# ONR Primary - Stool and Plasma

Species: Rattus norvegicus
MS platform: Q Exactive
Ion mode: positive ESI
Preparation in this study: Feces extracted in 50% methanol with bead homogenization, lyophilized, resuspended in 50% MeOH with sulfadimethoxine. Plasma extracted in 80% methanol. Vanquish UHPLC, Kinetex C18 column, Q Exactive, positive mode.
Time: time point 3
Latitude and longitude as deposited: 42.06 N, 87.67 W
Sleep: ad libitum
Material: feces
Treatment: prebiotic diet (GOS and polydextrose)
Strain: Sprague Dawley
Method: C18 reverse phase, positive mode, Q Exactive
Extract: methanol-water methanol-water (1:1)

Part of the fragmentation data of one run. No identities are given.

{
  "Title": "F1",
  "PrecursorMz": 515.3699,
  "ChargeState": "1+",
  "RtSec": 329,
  "mz_array": [306.3025, 345.2393, 347.2545, 363.2490, 373.3629, 413.3049, 463.0236],
  "intensity_array": [516, 999, 519, 581, 491, 569, 470]
}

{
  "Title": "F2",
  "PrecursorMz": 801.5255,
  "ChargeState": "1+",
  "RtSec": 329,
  "mz_array": [411.2506, 412.2541, 413.2656, 414.2690],
  "intensity_array": [999, 414, 791, 84]
}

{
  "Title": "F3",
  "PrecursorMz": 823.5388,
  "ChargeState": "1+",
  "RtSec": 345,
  "mz_array": [357.2795, 395.2229, 413.2371, 430.2350, 431.2475, 447.2417, 448.2463, 449.2572, 450.2610, 467.2698],
  "intensity_array": [71, 46, 317, 100, 606, 168, 161, 999, 119, 203]
}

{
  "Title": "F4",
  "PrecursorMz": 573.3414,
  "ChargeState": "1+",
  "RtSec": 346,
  "mz_array": [146.0578, 148.0734, 202.0840, 203.0872, 281.1623, 315.1679, 316.1716, 327.1680, 573.3438],
  "intensity_array": [190, 227, 999, 58, 48, 647, 57, 310, 69]
}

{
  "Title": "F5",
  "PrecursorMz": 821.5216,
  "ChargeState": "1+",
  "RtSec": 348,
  "mz_array": [265.7868, 429.2306, 430.2347, 431.2273, 447.2423, 448.2458, 465.2542, 470.2568],
  "intensity_array": [41, 346, 42, 43, 999, 189, 130, 63]
}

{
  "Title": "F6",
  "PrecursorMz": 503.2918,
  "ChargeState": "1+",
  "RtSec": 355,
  "mz_array": [324.2298, 395.2669, 439.2934, 440.2962, 485.3595, 503.2918],
  "intensity_array": [167, 57, 999, 121, 52, 730]
}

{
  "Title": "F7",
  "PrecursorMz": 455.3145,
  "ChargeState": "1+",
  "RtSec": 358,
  "mz_array": [81.0707, 95.0859, 107.0862, 109.1014, 119.0860, 121.1016, 135.1170, 147.1169, 149.0965, 455.3110],
  "intensity_array": [148, 177, 94, 242, 100, 184, 164, 103, 240, 999]
}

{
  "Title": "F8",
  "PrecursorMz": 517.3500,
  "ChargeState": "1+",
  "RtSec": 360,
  "mz_array": [70.0662, 80.9483, 95.0859, 337.2350, 517.3456],
  "intensity_array": [72, 65, 65, 70, 999]
}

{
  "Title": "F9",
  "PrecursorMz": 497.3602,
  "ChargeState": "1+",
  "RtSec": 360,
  "mz_array": [85.1131, 119.1390, 176.9826, 191.1039, 199.7886, 329.2446, 474.2992, 497.3658],
  "intensity_array": [59, 72, 77, 86, 70, 101, 87, 999]
}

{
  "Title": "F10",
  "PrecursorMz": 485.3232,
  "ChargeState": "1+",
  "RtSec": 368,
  "mz_array": [163.8944, 298.6778, 380.8156, 467.3123, 485.3194],
  "intensity_array": [69, 76, 69, 121, 999]
}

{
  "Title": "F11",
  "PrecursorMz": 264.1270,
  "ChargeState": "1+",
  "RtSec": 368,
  "mz_array": [56.9657, 81.0708, 149.0969, 205.1590, 223.1009, 241.1111, 242.1157, 259.1219, 260.1264, 264.1272],
  "intensity_array": [159, 69, 53, 57, 94, 951, 73, 999, 51, 51]
}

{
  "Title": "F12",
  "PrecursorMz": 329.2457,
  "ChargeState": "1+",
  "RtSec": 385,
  "mz_array": [73.9213, 76.0405, 91.0547, 107.0871, 109.1016, 146.8939, 173.1334, 187.1487, 329.2453],
  "intensity_array": [47, 75, 78, 58, 73, 51, 65, 66, 999]
}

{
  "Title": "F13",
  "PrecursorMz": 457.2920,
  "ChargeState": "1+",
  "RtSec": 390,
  "mz_array": [81.0708, 83.0860, 93.0703, 95.0860, 109.1017, 119.0856, 121.1021, 149.0964, 161.1326, 165.0919],
  "intensity_array": [602, 423, 580, 801, 999, 766, 568, 511, 474, 525]
}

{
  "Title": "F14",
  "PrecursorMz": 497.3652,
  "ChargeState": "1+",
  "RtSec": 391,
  "mz_array": [59.9897, 191.1059, 276.0339, 303.8206, 329.2462, 345.2420, 413.3096, 433.3402, 434.3465, 497.3606],
  "intensity_array": [18, 35, 27, 24, 34, 104, 39, 212, 39, 999]
}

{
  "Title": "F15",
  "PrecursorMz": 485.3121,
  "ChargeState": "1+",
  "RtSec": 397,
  "mz_array": [83.9916, 88.0788, 138.8264, 263.2543, 313.7068, 485.3059],
  "intensity_array": [30, 31, 33, 38, 38, 999]
}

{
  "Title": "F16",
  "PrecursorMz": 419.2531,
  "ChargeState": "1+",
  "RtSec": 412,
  "mz_array": [51.4099, 81.0704, 85.5424, 123.3459, 165.0544, 219.4336, 419.2525],
  "intensity_array": [18, 30, 23, 23, 135, 31, 999]
}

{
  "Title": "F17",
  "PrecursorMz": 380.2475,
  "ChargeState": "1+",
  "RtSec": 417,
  "mz_array": [62.9355, 63.9459, 77.8779, 321.2102, 339.2208, 340.2240, 357.2314],
  "intensity_array": [44, 42, 50, 359, 999, 78, 568]
}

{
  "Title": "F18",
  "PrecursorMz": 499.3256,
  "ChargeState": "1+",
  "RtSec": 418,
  "mz_array": [99.0743, 122.0977, 127.9371, 187.1920, 202.1347, 262.2345, 271.1444, 310.2504, 347.2563, 400.9823],
  "intensity_array": [401, 372, 330, 366, 326, 362, 334, 328, 999, 367]
}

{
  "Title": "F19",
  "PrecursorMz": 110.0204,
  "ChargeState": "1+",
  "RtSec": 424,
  "mz_array": [67.0550, 72.9378, 87.0047, 88.0048, 96.0099, 97.0100],
  "intensity_array": [62, 47, 999, 109, 174, 103]
}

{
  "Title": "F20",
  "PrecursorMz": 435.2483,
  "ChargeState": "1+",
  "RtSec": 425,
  "mz_array": [58.0425, 66.0935, 78.9142, 87.0305, 119.0861, 165.0911, 299.1960, 332.3067, 435.2476],
  "intensity_array": [53, 48, 54, 63, 54, 107, 158, 59, 999]
}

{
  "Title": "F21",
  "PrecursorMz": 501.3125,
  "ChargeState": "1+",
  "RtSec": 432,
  "mz_array": [65.9429, 273.8335, 483.3482, 501.3123],
  "intensity_array": [38, 60, 129, 999]
}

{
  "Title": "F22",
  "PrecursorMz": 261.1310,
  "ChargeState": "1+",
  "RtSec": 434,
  "mz_array": [93.0707, 95.0857, 100.8585, 109.1016, 121.1013, 147.0807, 243.1386, 261.1294],
  "intensity_array": [67, 66, 60, 84, 91, 157, 120, 999]
}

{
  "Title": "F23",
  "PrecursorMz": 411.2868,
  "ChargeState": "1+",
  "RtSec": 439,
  "mz_array": [73.9040, 81.0701, 123.9844, 241.1112, 259.1216, 259.1676, 327.2289, 371.1866, 389.1994, 411.2835],
  "intensity_array": [63, 63, 65, 233, 126, 95, 149, 77, 257, 999]
}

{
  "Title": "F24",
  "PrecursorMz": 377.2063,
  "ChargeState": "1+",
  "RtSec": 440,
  "mz_array": [66.9289, 66.9352, 112.8903, 147.8105, 189.0748, 207.0884, 214.9074, 225.9675, 229.1177, 377.2068],
  "intensity_array": [35, 30, 39, 40, 38, 49, 38, 40, 449, 999]
}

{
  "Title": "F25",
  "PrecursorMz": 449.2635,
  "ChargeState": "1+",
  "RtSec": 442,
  "mz_array": [60.0219, 253.7908, 263.0364, 290.2342, 299.1955, 449.2636],
  "intensity_array": [25, 39, 36, 42, 312, 999]
}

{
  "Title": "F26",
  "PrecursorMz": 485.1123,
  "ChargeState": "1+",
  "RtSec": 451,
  "mz_array": [61.0208, 118.8580, 210.0625, 214.1767, 276.3353, 471.9858, 485.1128],
  "intensity_array": [58, 67, 59, 62, 71, 60, 999]
}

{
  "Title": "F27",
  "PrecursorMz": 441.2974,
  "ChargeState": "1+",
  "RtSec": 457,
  "mz_array": [81.0705, 95.0860, 107.0861, 109.1014, 123.1172, 147.1176, 149.1331, 161.1332, 173.1337, 441.2959],
  "intensity_array": [94, 112, 64, 122, 109, 73, 54, 69, 52, 999]
}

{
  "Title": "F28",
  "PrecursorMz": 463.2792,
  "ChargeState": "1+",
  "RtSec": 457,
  "mz_array": [82.0890, 186.1186, 287.1551, 299.1959, 440.3129, 463.2798],
  "intensity_array": [28, 29, 30, 333, 38, 999]
}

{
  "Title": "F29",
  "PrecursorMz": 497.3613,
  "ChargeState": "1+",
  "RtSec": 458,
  "mz_array": [83.0293, 103.9745, 111.1265, 115.0370, 311.1912, 412.7421, 456.3527, 479.3503, 480.3547, 497.3625],
  "intensity_array": [37, 35, 33, 36, 51, 39, 54, 259, 50, 999]
}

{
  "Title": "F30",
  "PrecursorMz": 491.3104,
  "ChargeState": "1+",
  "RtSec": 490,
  "mz_array": [141.0734, 174.9652, 341.2430, 491.3113],
  "intensity_array": [115, 37, 232, 999]
}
